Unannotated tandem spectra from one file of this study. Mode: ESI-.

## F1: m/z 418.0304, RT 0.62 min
112.9858|12
160.0078|10
181.9896|21
199.0165|8
214.0491|9
304.0534|35
316.0530|13
350.0408|100
351.0442|4
372.0243|5

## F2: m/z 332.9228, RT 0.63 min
112.9858|100
180.9734|5

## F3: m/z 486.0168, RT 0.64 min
102.9571|4
112.9857|55
181.9892|11
300.8392|3
304.0530|18
316.0548|6
334.8658|4
350.0409|100
372.0208|7
418.0276|16

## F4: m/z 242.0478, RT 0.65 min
78.9587|2
89.0244|5
100.9680|22
131.0464|3
168.0281|6
168.0433|3
174.0596|100
174.1081|2
175.0633|3
242.0472|9

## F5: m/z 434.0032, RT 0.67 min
71.0268|11
78.0372|11
80.0977|11
181.9907|24
207.1749|17
220.9424|13
276.7022|14
304.0544|18
350.0397|100
374.4286|14

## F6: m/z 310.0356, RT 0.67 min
68.9952|19
112.9859|100
168.0277|10
174.0597|39
196.0418|46
216.0480|81
241.0336|5
242.0464|11
264.1572|26
310.0370|6

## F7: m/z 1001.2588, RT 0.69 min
127.3943|12
635.0262|16
816.2344|16
1001.2631|100

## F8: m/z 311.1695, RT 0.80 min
57.0645|1
94.9459|2
228.9775|2
311.1691|100

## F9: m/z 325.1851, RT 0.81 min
51.9008|2
53.7707|2
64.4859|2
83.1642|2
218.4185|2
316.4225|2
325.1846|100

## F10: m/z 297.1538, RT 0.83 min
72.9543|1
81.9863|1
95.9493|2
96.9696|2
110.9191|2
121.9791|2
176.9362|12
183.0124|2
241.1433|2
297.1534|100

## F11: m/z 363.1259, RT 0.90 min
96.9602|5
106.9843|3
112.9856|18
116.0658|3
148.8212|3
265.1482|100

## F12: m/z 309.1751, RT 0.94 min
79.0102|1
96.9601|11
107.0071|1
168.8109|1
309.1749|100

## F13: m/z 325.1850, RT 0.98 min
64.8817|1
90.0606|1
249.2451|1
325.1847|100

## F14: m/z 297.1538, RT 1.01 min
63.0884|2
78.9588|3
83.8950|2
115.0512|2
176.9362|27
235.0442|2
297.1532|100

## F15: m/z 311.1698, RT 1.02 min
183.0117|2
311.1691|100

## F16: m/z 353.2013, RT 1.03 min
78.9587|2
96.9602|10
96.9696|3
122.9763|1
198.9176|3
216.9284|2
316.8412|1
353.2008|100

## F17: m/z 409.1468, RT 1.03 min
59.0485|2
60.9229|2
311.1694|100
312.1722|3
319.6642|2

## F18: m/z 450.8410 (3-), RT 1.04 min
96.9698|20
198.9182|50
216.9283|100
316.8399|58
334.8500|70
352.8611|26
353.1998|40
388.3781|5
396.7968|7
414.8083|10

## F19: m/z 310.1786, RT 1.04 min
74.0378|2
96.9601|8
183.0123|2
310.1781|100

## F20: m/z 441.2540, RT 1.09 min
96.9602|6
160.1393|1
233.2632|1
441.2534|100

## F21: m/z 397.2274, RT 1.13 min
96.9601|9
397.2269|100

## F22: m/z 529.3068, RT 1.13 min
79.9516|2
89.0403|2
96.9601|4
110.1084|2
121.1643|2
285.9034|2
470.3004|2
515.8133|2
529.3060|100

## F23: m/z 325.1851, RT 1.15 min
183.0121|3
325.1847|100

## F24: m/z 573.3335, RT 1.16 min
87.9060|2
95.8812|3
96.9604|3
143.9095|3
209.0945|3
304.0735|2
436.3612|2
458.3639|3
521.5905|3
573.3328|100

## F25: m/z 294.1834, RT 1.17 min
96.9603|21
96.9697|3
141.8785|2
148.0888|2
294.1829|100

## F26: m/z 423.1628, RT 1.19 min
68.0006|2
96.9600|4
256.0029|2
302.2692|2
325.1847|100

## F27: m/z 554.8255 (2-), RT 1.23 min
91.3167|35
96.9696|14
198.9176|17
216.9282|43
300.8659|20
318.8764|39
340.8597|15
402.8145|59
420.8247|100
438.8358|53

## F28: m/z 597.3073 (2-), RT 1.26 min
152.9959|77
234.7709|6
241.0119|24
281.2484|64
315.0487|26
597.3057|100
636.0036|6
668.8253|7
677.7108|7
917.8021|6

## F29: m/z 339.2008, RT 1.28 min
71.1001|2
86.0109|3
155.8386|3
329.1489|3
339.2005|100

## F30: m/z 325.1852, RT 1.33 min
58.9006|1
85.1071|1
105.0850|1
113.9686|1
183.0120|1
205.0137|1
269.1499|1
272.0503|1
325.1848|100

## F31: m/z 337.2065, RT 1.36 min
78.9590|9
96.9602|11
96.9697|19
198.9184|13
216.9292|10
282.8558|1
283.8578|1
300.8665|11
318.8779|2
337.2062|100

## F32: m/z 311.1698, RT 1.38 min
85.8765|1
183.0122|4
311.1693|100

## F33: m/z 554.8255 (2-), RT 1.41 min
91.3162|18
198.9183|33
216.9287|41
300.8675|17
318.8776|55
402.8135|82
420.8239|100
438.8346|45
456.8470|20
941.0013|14

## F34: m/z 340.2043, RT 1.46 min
56.0604|2
89.9438|2
97.0288|2
187.0937|2
318.3266|2
340.2035|100

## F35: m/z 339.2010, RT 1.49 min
56.0464|1
75.8965|1
82.0074|1
84.0382|1
87.8930|1
112.9500|1
183.0117|2
183.8585|1
339.2002|100

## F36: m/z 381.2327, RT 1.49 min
64.3770|1
96.9600|8
125.1715|1
137.3385|1
156.3808|1
184.3536|1
199.2775|2
259.9384|1
381.2323|100

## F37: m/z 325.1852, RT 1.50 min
65.1463|1
91.3248|1
139.5596|1
183.0128|1
262.0274|1
325.1845|100

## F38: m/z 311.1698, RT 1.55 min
160.2043|1
162.3501|1
183.0127|4
311.1693|100

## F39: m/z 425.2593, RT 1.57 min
51.9053|1
75.0404|1
91.1000|1
96.9601|7
145.9936|1
360.9131|2
366.4252|2
425.2588|100

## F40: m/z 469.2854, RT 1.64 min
71.0334|1
82.9282|1
96.9602|9
156.0662|1
281.1301|1
299.3115|1
326.8678|1
428.2749|1
469.2845|100

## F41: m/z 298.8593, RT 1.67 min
64.7011|48
69.3846|52
71.5946|56
91.3243|100
100.2138|52
106.7634|64
119.6042|47
146.4397|52
180.5142|55
279.2201|58

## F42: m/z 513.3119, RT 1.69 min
51.9236|2
96.9602|7
121.1289|2
254.7890|2
298.8582|2
316.8704|8
513.3113|100

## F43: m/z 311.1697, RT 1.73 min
80.7130|1
81.8592|1
89.0633|1
91.3175|2
183.0127|1
311.1692|100

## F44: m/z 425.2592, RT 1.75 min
60.9113|3
96.9604|4
98.1229|3
127.0933|3
279.8900|4
313.0744|3
347.1812|4
425.2583|100

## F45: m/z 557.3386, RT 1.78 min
70.0850|3
96.9601|5
101.8546|3
276.3094|3
557.3369|100

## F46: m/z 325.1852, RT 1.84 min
87.8903|1
180.2187|1
183.0123|1
270.8512|1
323.1815|1
325.1847|100

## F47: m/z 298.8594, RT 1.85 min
65.0833|100
91.1279|98

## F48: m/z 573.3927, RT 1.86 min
63.0785|3
224.0695|10
288.2932|100
295.0649|3
488.0301|2
513.3718|45
526.9729|3

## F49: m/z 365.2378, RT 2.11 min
77.9621|2
87.9851|2
96.9604|9
205.8232|3
339.1748|2
365.2371|100

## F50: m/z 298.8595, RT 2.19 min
68.0193|72
72.0351|73
87.8937|100
91.9991|86
131.0359|82
241.1248|92

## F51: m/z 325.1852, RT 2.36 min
160.6599|1
160.7719|1
183.0122|2
306.8191|1
325.1848|100

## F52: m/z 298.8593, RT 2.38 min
86.2642|22
91.3166|100
150.9257|26

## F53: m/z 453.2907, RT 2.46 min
66.2276|2
73.1176|2
91.3242|5
96.6375|2
96.9601|5
109.8461|2
153.5027|3
172.6270|2
213.6011|2
453.2904|100

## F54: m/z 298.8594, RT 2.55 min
92.1189|79
95.1149|100
179.0213|78
246.3101|90

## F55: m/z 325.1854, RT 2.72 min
65.9999|1
74.8859|1
79.9069|1
183.0122|2
306.8185|4
325.1848|100

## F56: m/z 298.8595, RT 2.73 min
78.9589|23
130.1424|14
280.8100|100

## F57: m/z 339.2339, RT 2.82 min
163.1132|70
263.2056|2
339.2335|100

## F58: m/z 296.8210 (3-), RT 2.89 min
78.9588|10
176.9361|16
178.8837|4
196.8954|3
216.8543|6
278.8099|100
279.8094|6
296.8205|20

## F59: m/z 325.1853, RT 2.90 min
71.9089|1
172.8283|1
183.0130|2
189.0570|1
225.2060|1
260.9587|1
301.7137|1
306.8181|1
325.1845|100

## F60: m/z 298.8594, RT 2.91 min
78.9588|29
236.9736|7
280.8102|100
280.8410|12

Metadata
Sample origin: Homo sapiens
Mass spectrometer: Thermo Q Exactive Orbitrap
Preparation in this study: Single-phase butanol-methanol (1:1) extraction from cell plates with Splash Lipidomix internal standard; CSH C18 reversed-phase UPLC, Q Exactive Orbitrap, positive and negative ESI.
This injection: extract: butanol-methanol (1:1); strain: LNCaP AI; material: LNCaP AI cells; method: negative polarity, reversed-phase C18; chromatography: Reversed phase; Acquity CSH C18 (100 x 2.1mm, 1.7um)
Study: THEM6-mediated lipid remodelling sustains stress resistance in cancer
Accession: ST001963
